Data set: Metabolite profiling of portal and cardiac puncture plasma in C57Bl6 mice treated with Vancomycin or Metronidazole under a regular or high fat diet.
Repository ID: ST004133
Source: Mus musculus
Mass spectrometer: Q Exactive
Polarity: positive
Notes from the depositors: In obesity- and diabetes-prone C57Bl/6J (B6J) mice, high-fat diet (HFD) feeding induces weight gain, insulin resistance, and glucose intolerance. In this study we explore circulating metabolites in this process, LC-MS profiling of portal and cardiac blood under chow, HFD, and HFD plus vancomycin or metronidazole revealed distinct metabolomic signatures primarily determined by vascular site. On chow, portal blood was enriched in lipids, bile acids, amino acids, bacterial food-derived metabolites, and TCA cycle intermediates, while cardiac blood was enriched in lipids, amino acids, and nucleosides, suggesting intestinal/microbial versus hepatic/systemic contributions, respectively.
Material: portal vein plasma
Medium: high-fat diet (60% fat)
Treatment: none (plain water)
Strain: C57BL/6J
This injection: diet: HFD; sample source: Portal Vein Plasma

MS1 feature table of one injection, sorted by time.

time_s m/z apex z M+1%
331 788.515 2.6e5 - -
331 140.106 2.5e5 - -
332 577.740 4.0e5 3 104
332 183.085 2.1e5 - -
332 559.388 6.7e5 - -
332 668.463 1.5e6 - -
332 790.531 1.3e6 1 42
332 505.693 4.7e5 - -
333 724.521 2.3e6 1 43
333 344.225 2.0e6 1 17
333 792.546 1.2e6 1 49
333 360.336 1.0e6 - -
333 505.024 9.4e5 - -
333 327.199 2.8e5 1 19
333 399.280 2.2e5 2 58
333 631.108 2.0e5 - -
333 767.534 1.3e6 - -
333 558.727 5.5e5 1 5
333 559.890 4.2e5 - -
333 362.333 3.4e5 1 27
334 766.530 2.7e6 - -
334 639.944 8.7e5 - -
334 387.355 2.0e5 - -
334 782.598 1.1e6 1 55
334 749.018 5.9e5 - -
334 388.391 4.1e5 1 36
334 428.246 2.8e5 - -
334 361.340 2.3e5 - -
334 430.143 2.1e5 - -
334 136.061 7.2e5 1 7
334 140.999 3.7e5 - -
334 559.062 3.2e5 - -
334 407.067 2.4e5 - -
335 505.358 9.2e5 - -
335 562.376 3.5e5 1 31
335 750.536 1.8e6 1 52
335 479.335 3.9e5 2 66
335 611.762 2.3e5 3 105
335 754.567 2.9e6 1 46
335 204.086 7.4e5 - -
335 719.496 1.1e6 2 70
335 780.581 8.7e5 1 49
335 558.393 6.4e5 - -
335 784.608 2.1e5 - -
335 499.348 1.9e5 - -
336 728.552 6.5e5 1 48
336 740.516 2.3e6 1 43
336 474.203 4.7e5 1 32
336 639.442 1.3e6 1 34
337 726.537 6.0e5 1 47
337 539.381 8.3e5 1 9
337 222.096 5.3e5 - -
337 267.153 3.5e5 - -
337 702.536 3.1e5 1 42
337 332.307 3.0e5 1 20
337 186.075 2.5e5 - -
337 214.084 2.3e5 - -
337 771.563 2.0e5 1 69
337 700.521 5.6e5 1 41
337 342.370 2.2e5 1 25
337 485.676 5.6e5 3 98
337 799.550 2.7e5 - -
338 539.047 9.8e5 1 18
338 745.493 7.8e5 1 45
338 307.163 5.5e5 1 18
338 539.715 4.3e5 - -
338 276.068 5.5e5 1 13
338 758.598 4.3e5 1 47
338 592.415 3.7e5 3 88
338 82.726 2.1e5 - -
339 74.096 1.9e6 - -
339 366.289 5.6e5 1 28
339 530.870 2.6e5 2 38
339 760.612 2.0e5 1 42
339 730.568 1.5e6 1 40
339 690.475 1.2e6 2 73
339 610.421 9.1e5 2 67
339 581.329 6.5e5 1 40
339 770.529 5.6e5 - -
339 185.127 4.3e5 1 11
339 450.314 4.0e5 2 47
339 504.335 3.9e5 1 26
339 394.182 2.0e5 1 20
340 530.369 4.8e5 1 21
340 520.368 4.6e5 - -
340 611.424 2.8e5 - -
340 732.583 6.0e5 1 43
341 716.516 1.8e6 1 48
341 718.531 7.3e5 1 39
341 519.699 1.1e6 3 102
341 573.403 5.6e5 - -
341 771.031 4.7e5 1 17
341 270.313 4.4e5 1 19
341 677.241 6.3e5 1 34
341 704.552 2.0e5 1 50
342 661.455 1.1e6 2 63
342 573.068 6.7e5 1 20
342 581.401 5.5e5 1 25
342 771.532 2.1e5 - -
342 664.442 2.2e5 - -
342 626.771 2.0e5 - -
342 341.358 3.4e5 1 11
342 573.737 2.7e5 - -
343 501.021 3.7e5 - -
343 626.437 2.2e5 1 32
343 607.091 3.3e5 3 107
343 340.355 1.4e6 - -
344 496.204 4.6e5 - -
344 262.178 3.6e5 - -
344 500.352 1.1e6 3 80
344 742.011 5.4e5 2 57
344 421.293 3.6e5 2 46
344 130.158 1.3e6 - -
344 553.722 7.7e5 3 105
344 468.438 4.5e5 1 35
344 361.271 4.4e5 1 31
344 501.347 3.7e5 1 20
344 374.339 3.4e5 1 32
345 254.158 2.7e5 - -
345 581.903 3.7e5 - -
345 501.849 2.3e5 - -
346 632.434 6.8e5 - -
346 792.542 3.8e5 - -
346 122.096 3.5e5 - -
346 365.241 2.3e5 1 24
346 79.018 4.7e5 - -
346 417.072 3.0e5 1 24
347 368.422 2.6e6 1 26
347 712.990 6.4e5 2 48
347 312.324 3.0e5 1 25
347 534.709 8.6e5 3 56
347 632.936 5.1e5 1 17
347 793.044 2.8e5 - -
347 588.412 2.7e5 - -
347 712.488 8.3e5 - -
347 440.407 7.5e5 1 32
347 587.743 5.9e5 - -
348 346.308 1.6e6 1 22
348 534.375 1.0e6 - -
348 112.050 3.0e5 - -
348 258.107 2.4e5 - -
348 392.272 2.0e5 - -
348 606.401 2.0e5 - -
348 516.191 1.1e6 1 29
348 481.005 4.8e5 3 88
348 633.437 1.9e5 - -
348 588.078 4.4e5 - -
348 528.151 3.4e5 1 28
348 615.174 2.8e5 1 51
349 173.091 3.4e5 - -
349 342.370 7.5e5 1 24
349 228.267 8.7e5 1 18
349 552.382 3.8e5 - -
350 340.391 5.3e5 1 25
350 641.447 1.9e5 - -
350 388.251 1.7e6 1 22
350 683.467 7.5e5 2 69
350 568.396 6.9e5 3 96
350 763.521 4.6e5 2 91
350 472.327 3.9e5 2 54
350 552.883 2.4e5 2 42
351 603.415 4.3e5 2 69
351 130.158 2.9e6 - -
351 139.049 1.1e6 - -
351 515.027 1.0e6 3 86
351 166.071 1.5e6 1 6
351 684.470 2.9e5 - -
351 603.289 2.3e5 1 42
352 258.277 4.4e5 1 19
352 621.765 2.5e5 - -
352 139.049 1.1e6 1 6
352 472.272 6.4e5 1 26
352 337.209 4.0e5 1 19
352 173.077 2.2e5 - -
352 764.524 2.2e5 - -
352 622.434 1.9e5 - -
352 244.077 5.4e5 1 9
352 203.051 2.1e5 - -
353 242.282 2.4e5 1 18
353 264.230 2.1e5 - -
353 312.360 5.0e5 1 20
353 622.099 2.6e5 - -
353 496.014 5.7e5 - -
353 186.221 5.2e5 1 15
353 300.287 3.9e5 1 25
353 602.419 3.6e5 - -
353 318.277 2.7e5 1 24
353 298.344 2.2e5 1 22
353 200.236 9.5e5 1 14
353 734.501 4.9e5 2 87
353 654.949 3.9e5 - -
353 603.088 2.7e5 - -
354 495.680 7.1e5 1 15
355 549.050 8.1e5 3 92
355 654.447 5.2e5 1 36
355 169.075 4.2e5 1 12
355 602.753 4.0e5 - -
355 430.386 3.1e5 1 31
355 302.303 2.4e5 - -
355 245.184 7.8e5 1 12
355 348.323 5.9e5 1 23
355 523.361 3.6e5 - -
355 87.055 2.3e5 - -
356 323.194 2.9e5 1 19
356 496.349 2.7e5 - -
356 655.787 2.0e5 - -
356 443.306 3.0e5 - -
356 735.505 2.1e5 - -
357 284.329 5.1e5 1 23
357 645.452 1.9e5 - -
357 529.703 8.8e5 - -
357 230.246 7.3e5 1 18
357 583.406 5.0e5 - -
357 636.441 2.5e5 1 31
357 216.031 1.4e6 - -
357 459.200 3.1e5 1 28
358 331.037 1.3e6 1 11
358 332.130 8.9e5 1 17
358 369.136 8.0e5 1 18
358 617.102 6.6e5 1 28
358 530.371 3.4e5 3 54
358 402.355 2.1e5 1 25
358 476.667 2.1e5 3 47
358 81.017 2.6e6 - -
358 231.169 1.7e6 1 11
358 530.037 7.4e5 - -
358 583.072 5.5e5 - -
358 394.182 2.6e5 - -
358 278.246 2.6e5 1 19
358 354.112 2.5e5 - -
358 636.775 2.1e5 3 71
358 705.480 4.9e5 2 84
358 785.534 3.8e5 2 89
358 625.426 3.3e5 2 72
359 583.741 2.8e5 - -
359 172.205 2.3e5 - -
359 476.332 3.0e5 - -
359 314.303 2.2e5 1 22
360 339.204 5.1e5 - -
360 144.981 2.4e6 1 6
360 564.059 6.0e5 1 8
360 124.086 3.7e5 - -
360 101.070 3.7e5 - -
360 617.428 3.1e5 3 75
360 574.394 2.9e5 - -
360 102.127 2.3e5 - -
360 218.047 1.4e6 1 9
360 510.355 6.4e5 - -
360 494.340 3.3e5 2 69
360 509.157 4.5e5 1 21
360 511.024 2.8e5 - -
361 630.164 3.6e5 1 28
361 217.153 1.8e6 - -
361 757.015 3.4e5 2 49
361 695.127 2.7e5 - -
361 182.189 2.4e5 - -
362 510.690 5.0e5 - -
362 218.157 2.0e5 - -
362 465.810 1.5e6 1 16
362 469.807 4.3e5 - -
362 584.287 3.6e5 - -
362 167.153 3.2e5 - -
362 288.104 2.9e5 - -
362 355.120 2.2e5 - -
362 353.220 1.5e6 1 24
362 563.724 6.9e5 - -
362 186.221 3.6e5 - -
362 414.284 2.7e5 - -
362 139.122 2.7e5 - -
363 463.813 4.9e5 - -
363 103.051 4.1e5 - -
363 674.671 3.1e5 - -
363 410.092 2.8e5 - -
363 757.515 2.3e5 - -
363 195.148 2.1e5 - -
363 103.053 8.2e5 - -
363 193.099 6.7e5 - -
363 202.215 5.4e5 - -
363 167.014 5.0e5 - -
363 564.393 3.9e5 - -
363 97.019 2.5e5 - -
363 506.838 2.2e5 - -
363 718.496 2.1e5 - -
363 545.046 3.5e5 3 92
363 676.960 3.1e5 - -
363 637.463 2.4e5 - -
363 96.769 1.4e6 - -
363 139.020 1.2e6 - -
363 391.071 1.2e6 1 25
363 425.037 5.1e5 - -
363 598.081 4.5e5 - -
363 135.101 3.0e5 - -
364 178.077 3.1e5 - -
364 545.876 2.8e5 - -
364 155.014 2.7e5 - -
364 391.084 8.6e5 - -
364 544.713 6.7e5 - -
364 676.459 5.5e5 - -
364 756.513 4.4e5 - -
364 160.006 2.0e5 - -
364 579.212 3.7e5 - -
364 727.995 2.8e5 - -
364 121.087 2.4e5 - -
364 671.867 2.4e5 - -
364 107.048 2.4e5 - -
364 625.928 2.2e5 - -
364 149.022 2.1e5 - -
364 163.132 6.7e5 - -
364 302.212 6.4e5 - -
365 231.115 6.8e5 - -
365 80.020 4.3e5 - -
365 659.960 2.2e5 - -
365 549.251 2.2e5 - -
365 491.343 3.1e5 3 58
365 413.117 2.1e5 - -
365 228.267 1.0e6 1 15
365 183.091 3.7e5 - -
365 631.769 3.5e5 - -
365 319.220 2.0e5 - -
365 724.703 1.9e5 - -
366 276.169 2.6e5 - -
366 171.148 4.6e5 - -
366 597.747 4.4e5 - -
366 598.416 3.3e5 - -
366 250.078 1.6e6 1 12
366 202.052 1.2e6 - -
366 544.379 7.3e5 - -
366 727.493 3.8e5 1 43
366 465.319 3.5e5 - -
366 145.169 2.7e5 - -
366 432.277 1.6e6 1 21
366 172.205 4.4e5 1 12
366 122.096 3.2e5 - -
366 596.406 2.2e5 - -
366 632.103 2.2e5 3 84
367 80.024 7.8e5 - -
367 228.096 7.3e5 - -
367 300.197 7.3e5 1 19
367 578.734 4.7e5 - -
367 647.942 2.0e5 - -
367 80.020 3.3e5 - -
367 120.047 2.2e5 - -
367 430.227 5.2e5 1 21
367 491.008 4.6e5 1 15
368 74.096 2.9e6 1 6
368 455.185 2.1e6 1 19
368 223.106 1.2e6 1 13
368 274.089 9.6e5 - -
368 628.323 8.5e5 1 31
368 300.287 2.9e5 - -
368 254.210 3.4e5 1 17
368 173.106 8.8e5 1 11
368 578.400 6.0e5 - -
368 525.365 4.6e5 3 52
368 101.070 4.3e5 - -
368 171.185 2.6e5 - -
368 87.055 2.3e5 - -
368 124.086 4.4e5 - -
368 517.302 2.6e5 - -
369 144.981 1.6e6 - -
369 698.472 2.2e5 - -
369 173.077 3.1e5 - -
369 152.070 2.1e5 - -
370 579.212 2.1e5 1 31
370 390.654 1.9e5 2 57
370 516.298 1.0e6 - -
370 124.075 3.2e5 - -
370 143.153 2.6e5 - -
370 100.111 2.4e5 - -
370 516.353 2.4e5 2 67
370 102.127 3.0e5 - -
370 139.122 2.9e5 - -
370 360.147 2.2e5 - -
370 525.031 6.2e5 1 16
370 647.439 3.1e5 - -
370 778.526 2.4e5 2 113
370 274.181 2.2e5 - -
370 391.281 2.2e5 - -
370 144.174 2.1e5 - -
371 559.052 7.6e5 - -
371 86.060 3.5e5 - -
371 612.421 3.0e5 3 121
371 701.486 2.6e5 - -
371 505.683 2.1e5 3 131
371 712.893 2.1e5 - -
371 667.630 2.1e5 - -
371 144.981 2.2e6 1 6
371 150.057 1.7e6 - -
371 79.023 2.9e5 - -
371 698.974 2.1e5 - -
371 774.132 2.0e5 - -
371 343.121 2.7e6 1 16
371 365.103 2.1e6 1 12
371 354.135 5.8e5 - -
371 398.161 3.0e5 - -
371 474.203 1.1e6 1 28
371 79.022 7.5e5 - -
371 77.037 4.1e5 - -
372 189.122 7.4e5 - -
372 120.056 4.9e5 - -
